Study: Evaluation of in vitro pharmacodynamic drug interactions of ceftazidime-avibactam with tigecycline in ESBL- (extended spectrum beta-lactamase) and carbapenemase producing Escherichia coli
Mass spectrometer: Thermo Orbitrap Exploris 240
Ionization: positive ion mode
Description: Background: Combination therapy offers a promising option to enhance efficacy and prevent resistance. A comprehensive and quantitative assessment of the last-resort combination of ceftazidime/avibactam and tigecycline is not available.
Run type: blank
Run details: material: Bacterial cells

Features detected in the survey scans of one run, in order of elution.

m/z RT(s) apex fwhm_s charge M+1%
124.039 98 1.8e4 27 - -
112.112 98 1.6e4 15 - -
227.139 99 2.1e5 33 1 15
146.081 99 1.3e5 10 - -
94.065 99 1.1e5 4 - -
170.117 99 1.0e5 6 - -
271.165 99 7.9e4 46 - -
211.144 99 6.8e4 200 - -
104.053 99 6.3e4 38 - -
217.154 99 6.1e4 13 - -
263.139 99 4.2e4 14 - -
188.128 99 3.3e4 6 - -
178.061 99 3.2e4 7 - -
146.027 99 2.9e4 18 - -
233.149 99 2.8e4 17 - -
339.345 99 2.2e4 8 - -
108.055 99 2.0e4 22 - -
172.106 99 2.0e4 10 - -
68.049 99 1.6e4 5 - -
116.088 99 1.3e4 5 - -
168.077 99 1.3e4 9 - -
173.078 100 2.7e5 4 - -
89.060 100 2.6e5 4 - -
189.123 100 1.4e5 35 - -
182.081 100 1.2e5 12 1 13
371.131 100 9.7e4 4 - -
446.259 100 8.2e4 5 - -
189.052 100 8.1e4 4 - -
203.139 100 7.3e4 36 - -
261.123 100 5.0e4 34 - -
158.081 100 4.2e4 12 - -
71.068 100 3.3e4 35 - -
126.055 100 3.2e4 43 - -
98.060 100 3.1e4 23 - -
277.154 100 2.2e4 34 - -
148.060 100 2.2e4 23 - -
285.144 100 1.8e4 15 - -
223.107 100 1.7e4 17 - -
153.066 100 1.7e4 7 - -
167.081 100 1.7e4 19 - -
95.060 100 1.5e4 10 - -
316.222 100 1.5e4 9 - -
279.170 100 1.3e4 11 - -
200.164 100 1.3e4 29 - -
116.143 101 2.7e5 5 - -
139.123 101 1.5e5 4 - -
227.211 101 1.4e5 3 - -
424.363 101 1.2e5 5 1 21
380.337 101 1.1e5 4 - -
123.055 101 9.9e4 5 - -
200.201 101 9.1e4 4 - -
402.233 101 8.7e4 5 - -
97.039 101 8.1e4 4 - -
319.284 101 7.4e4 5 - -
199.180 101 6.7e4 12 - -
336.310 101 6.1e4 5 - -
358.207 101 5.5e4 4 - -
192.102 101 4.9e4 23 - -
363.310 101 4.6e4 4 - -
260.222 101 4.5e4 4 - -
183.113 101 3.8e4 34 - -
127.123 101 3.4e4 7 - -
214.180 101 3.3e4 4 - -
288.253 101 3.3e4 30 - -
156.102 101 3.2e4 10 - -
364.342 101 3.2e4 6 - -
253.128 101 3.2e4 5 - -
231.113 101 2.8e4 36 - -
298.274 101 2.8e4 4 - -
171.113 101 2.4e4 10 - -
180.102 101 2.3e4 17 - -
259.165 101 2.2e4 7 - -
179.118 101 2.1e4 35 - -
237.123 101 2.0e4 12 - -
245.128 101 1.9e4 36 - -
180.076 101 1.7e4 20 - -
245.149 101 1.7e4 10 - -
121.039 102 2.0e5 3 - -
496.339 102 1.3e5 3 1 29
202.180 102 1.3e5 3 - -
98.071 102 1.1e5 4 - -
184.169 102 1.1e5 3 - -
468.389 102 1.0e5 5 1 28
125.107 102 1.0e5 3 - -
187.144 102 1.0e5 3 - -
84.044 102 9.7e4 29 - -
354.311 102 8.5e4 3 - -
512.415 102 7.9e4 13 1 30
566.427 102 6.7e4 3 - -
86.060 102 6.6e4 37 - -
243.206 102 6.5e4 3 - -
836.629 102 5.9e4 6 - -
504.320 102 5.8e4 6 - -
286.310 102 5.8e4 5 - -
178.122 102 5.5e4 4 - -
556.441 102 5.3e4 36 - -
146.154 102 5.0e4 3 - -
111.055 102 4.7e4 14 - -
408.368 102 4.3e4 32 - -
132.138 102 4.2e4 3 - -
382.342 102 3.9e4 3 - -
169.133 102 3.7e4 6 - -
138.091 102 3.6e4 6 - -
524.370 102 2.8e4 4 - -
225.159 102 2.5e4 10 - -
145.097 102 2.4e4 6 - -
100.039 102 2.4e4 9 - -
213.159 102 2.3e4 17 - -
173.128 102 2.3e4 37 - -
72.044 102 2.0e4 15 - -
342.202 102 2.0e4 13 - -
548.345 102 2.0e4 3 - -
165.102 102 2.0e4 9 - -
330.263 102 1.9e4 10 - -
168.102 102 1.6e4 12 - -
189.102 102 1.4e4 38 - -
564.358 103 5.2e4 5 - -
644.315 103 4.2e4 4 - -
198.160 103 2.0e4 5 - -
190.144 103 1.8e4 4 - -
203.089 103 1.8e4 5 - -
209.128 103 1.4e4 23 - -
520.332 104 1.2e5 5 1 27
111.091 104 8.0e4 20 - -
600.289 104 7.2e4 5 - -
837.290 104 1.5e4 5 - -
176.164 105 2.9e5 4 1 9
797.927 105 1.6e4 7 - -
186.149 105 1.5e4 29 - -
476.306 106 2.0e5 5 1 20
556.262 106 6.9e4 5 - -
101.107 106 1.4e4 4 - -
72.081 108 3.0e5 4 - -
188.164 108 5.4e4 5 - -
118.122 108 4.2e4 6 - -
208.154 108 3.5e4 6 - -
432.280 109 2.8e5 6 1 19
512.236 109 5.4e4 6 - -
817.609 110 1.7e4 25 - -
694.494 110 1.5e4 39 1 50
156.138 111 3.3e4 6 - -
170.096 111 1.3e4 12 - -
196.133 113 4.9e4 6 - -
70.065 114 3.2e5 8 - -
388.254 114 3.0e5 6 1 17
468.210 114 2.5e4 6 - -
495.147 114 2.3e4 6 - -
371.227 114 2.2e4 6 - -
393.209 114 1.6e4 4 - -
409.183 114 1.4e4 4 - -
721.505 115 1.4e4 53 - -
279.093 115 1.4e4 14 - -
69.070 115 1.2e4 17 - -
72.081 116 4.0e5 9 - -
158.154 116 1.3e5 6 - -
194.117 116 5.9e4 160 - -
314.180 116 3.7e4 13 - -
297.154 116 2.8e4 13 - -
121.065 116 1.9e4 27 - -
114.091 116 1.8e4 35 - -
324.191 116 1.6e4 15 - -
224.139 116 1.5e4 12 - -
80.049 116 1.4e4 41 - -
172.106 116 1.4e4 60 - -
101.060 116 1.3e4 14 - -
682.177 116 1.2e4 5 - -
118.075 116 1.2e4 16 - -
194.140 117 1.3e5 5 1 8
241.203 117 2.4e4 12 - -
262.201 118 3.7e4 6 - -
344.227 120 1.1e5 7 1 21
327.201 120 2.6e4 7 - -
252.990 120 2.1e4 6 - -
349.183 120 1.9e4 4 - -
451.121 120 1.6e4 5 - -
268.964 120 1.5e4 6 - -
256.140 120 1.3e4 11 - -
197.103 122 1.3e4 11 - -
701.526 122 1.2e4 14 - -
88.112 124 8.0e4 83 - -
160.108 124 2.9e4 5 - -
72.081 127 3.0e5 9 - -
162.149 127 2.9e4 7 - -
187.144 127 1.4e4 8 - -
144.138 128 2.1e4 7 - -
100.112 130 5.7e4 9 - -
275.110 132 5.0e4 17 1 14
332.320 132 2.3e4 10 - -
253.128 133 3.5e4 17 - -
121.076 133 3.2e4 5 - -
291.084 133 1.9e4 13 - -
124.087 133 1.3e4 15 - -
430.363 134 2.0e4 47 - -
778.580 138 1.4e4 8 - -
120.065 139 3.7e5 6 - -
172.169 139 2.2e4 8 - -
72.081 140 3.4e5 19 - -
720.873 140 1.3e4 7 - -
192.159 141 3.2e4 10 - -
332.318 141 2.2e4 52 - -
124.086 141 1.6e4 8 - -
709.496 141 1.3e4 55 - -
836.956 142 1.6e4 41 3 94
736.541 142 1.2e4 20 1 60
75.100 144 3.5e4 8 - -
134.045 145 1.3e4 164 - -
102.128 146 3.5e5 17 - -
609.603 147 2.8e4 44 1 49
581.572 148 3.7e4 52 1 48
779.248 150 1.4e4 8 - -
86.096 150 4.1e5 9 - -
116.068 150 1.9e4 32 - -
153.113 150 1.8e4 6 - -
121.087 150 1.6e4 76 - -
332.342 152 2.7e4 36 - -
798.261 152 1.8e4 30 - -
701.525 152 1.4e4 26 - -
231.084 153 7.5e4 15 - -
118.122 153 2.1e4 11 - -
247.058 153 1.5e4 16 - -
856.303 153 1.2e4 10 - -
72.081 156 2.9e5 4 - -
209.102 156 1.8e4 18 - -
132.104 156 1.3e4 8 - -
170.129 158 1.6e4 53 - -
142.097 158 1.3e4 31 - -
153.138 158 1.3e4 24 - -
72.081 160 2.9e5 4 - -
158.154 160 6.0e4 8 - -
124.087 160 1.4e4 13 - -
150.058 161 3.9e5 15 - -
130.050 161 3.3e5 15 - -
527.848 161 2.3e4 34 - -
332.318 161 1.9e4 19 - -
163.123 162 2.2e4 11 - -
720.873 162 1.8e4 15 - -
150.058 163 3.5e5 4 - -
371.315 163 1.4e4 33 - -
339.345 164 1.3e4 62 - -
133.069 165 1.3e4 118 - -
76.039 168 1.0e5 45 - -
61.040 168 7.1e4 6 - -
102.128 169 3.9e5 29 - -
758.220 170 1.5e4 42 - -
504.833 170 1.5e4 40 - -
837.290 171 1.3e4 25 - -
70.065 173 3.8e5 9 - -
120.065 173 3.7e5 13 - -
332.320 174 2.2e4 14 - -
85.076 175 4.6e4 7 - -
72.081 176 3.1e5 20 - -
682.178 176 1.2e4 26 - -
132.104 177 1.5e4 14 - -
202.180 178 2.4e4 12 - -
124.087 180 1.3e4 14 - -
132.065 181 1.8e5 65 - -
76.039 181 1.2e5 16 - -
73.076 181 3.4e4 11 - -
148.077 181 2.1e4 48 - -
134.071 181 1.9e4 18 - -
145.133 183 2.1e4 57 - -
817.943 186 1.8e4 7 - -
604.383 186 1.3e4 93 - -
72.081 186 2.9e5 6 - -
120.065 187 3.7e5 6 - -
134.081 187 9.7e4 6 - -
269.106 187 1.5e4 21 - -
316.223 187 1.2e4 80 - -
70.065 188 3.5e5 5 - -
102.128 188 3.5e5 8 - -
72.081 188 3.2e5 13 - -
797.927 188 1.9e4 30 - -
228.417 188 1.9e4 62 - -
142.122 188 1.2e4 89 - -
69.045 189 3.5e4 27 - -
798.596 189 1.5e4 23 - -
332.320 193 3.2e4 14 - -
275.139 193 1.6e4 41 - -
130.050 194 4.0e5 36 - -
142.086 194 1.2e5 138 - -
332.343 194 2.4e4 73 - -
817.608 194 1.8e4 14 - -
247.111 194 1.2e4 43 - -
759.901 195 1.4e4 19 - -
100.039 195 1.2e4 70 - -
167.081 196 1.5e4 66 - -
134.117 198 4.2e4 12 - -
720.538 198 1.3e4 24 - -
856.303 198 1.3e4 9 - -
130.050 201 4.0e5 5 - -
90.055 201 3.9e5 24 - -
72.081 201 3.4e5 23 - -
134.081 201 1.1e5 95 - -
84.081 201 1.0e5 102 - -
84.044 201 8.2e4 50 - -
174.957 201 1.8e4 87 - -
149.059 201 1.4e4 15 - -
739.885 201 1.2e4 22 - -
102.128 202 3.5e5 21 - -
253.154 202 1.5e4 162 - -
176.091 203 1.4e4 136 - -
210.123 204 1.6e4 17 - -
145.097 204 1.2e4 66 - -
122.071 206 1.7e4 83 - -
798.262 207 1.4e4 38 - -
856.303 209 1.2e4 11 - -
104.107 210 2.4e5 9 1 6
70.065 213 3.8e5 21 - -
187.057 213 1.8e4 22 - -
210.095 213 1.7e4 18 - -
102.128 217 3.3e5 8 - -
84.044 218 6.5e4 17 - -
428.384 218 1.3e4 66 - -
587.547 220 1.3e4 64 - -
875.650 221 1.2e4 6 - -
130.097 222 2.9e4 11 - -
582.575 222 2.2e4 81 - -
86.096 223 4.0e5 7 - -
72.081 223 3.0e5 15 - -
709.496 223 1.5e4 87 - -
778.579 223 1.3e4 26 3 122
856.303 225 1.3e4 17 - -
559.516 226 1.9e4 105 - -
116.073 226 1.4e4 16 - -
720.872 226 1.4e4 26 - -
332.342 227 1.9e4 9 - -
759.567 227 1.5e4 32 - -
332.319 230 2.6e4 45 - -
332.344 230 2.2e4 38 - -
479.332 230 1.9e4 138 - -
127.072 233 4.4e4 17 - -
228.418 236 1.7e4 18 - -
145.097 238 1.3e4 44 - -
150.058 239 4.1e5 40 - -
72.081 239 3.3e5 10 - -
124.087 239 1.6e4 44 - -
374.301 239 1.5e4 17 - -
134.117 240 2.0e4 18 - -
332.341 241 2.3e4 7 - -
76.076 242 4.8e4 15 - -
332.319 243 2.5e4 35 - -
156.113 243 1.6e4 34 - -
430.364 244 3.2e4 16 1 28
581.572 245 5.2e4 128 - -
172.119 245 2.1e4 8 - -
332.343 245 2.0e4 15 - -
856.304 245 1.6e4 16 - -
393.339 245 1.5e4 18 - -
120.065 246 4.1e5 56 - -
70.065 246 4.1e5 25 - -
72.081 246 3.6e5 35 - -
90.055 246 3.5e5 34 - -
106.050 246 1.4e5 66 - -
76.039 246 1.2e5 71 - -
84.081 246 8.6e4 58 - -
88.112 246 8.5e4 49 - -
84.044 246 7.2e4 31 - -
201.976 246 5.1e4 9 - -
212.106 246 4.9e4 132 - -
609.603 246 3.7e4 99 - -
107.967 246 2.2e4 14 - -
139.914 246 2.1e4 15 - -
709.514 246 1.9e4 15 - -
274.142 246 1.9e4 40 - -
123.941 246 1.7e4 17 - -
266.105 246 1.7e4 30 - -
203.971 246 1.6e4 14 - -
340.223 246 1.4e4 74 - -
102.128 247 4.1e5 43 - -
132.065 247 2.0e5 80 - -
707.490 247 1.2e5 142 1 45
610.624 247 1.8e4 30 1 58
179.118 247 1.7e4 33 - -
720.873 247 1.4e4 18 - -
610.606 248 1.6e4 74 - -
90.055 250 3.4e5 37 - -
141.113 250 8.8e4 182 - -
88.112 256 9.7e4 39 - -
469.392 256 1.4e4 35 - -
332.343 259 1.8e4 14 - -
817.609 259 1.5e4 47 - -
332.321 259 3.1e4 10 - -
275.048 259 1.6e4 12 - -
244.137 259 1.5e4 31 - -
164.128 259 1.5e4 28 - -
209.128 259 1.3e4 20 - -
124.087 261 1.5e4 7 - -
90.091 262 6.2e4 11 - -
142.097 262 5.2e4 25 - -
490.817 264 3.4e4 6 - -
527.849 264 3.1e4 9 - -
504.833 264 1.8e4 7 - -
124.087 264 1.5e4 7 - -
759.567 269 1.3e4 14 - -
228.418 270 1.5e4 23 - -
60.044 271 3.3e5 6 - -
74.096 271 2.0e5 28 - -
140.961 271 1.9e4 129 - -
228.417 271 1.6e4 64 - -
157.133 274 1.2e4 163 - -
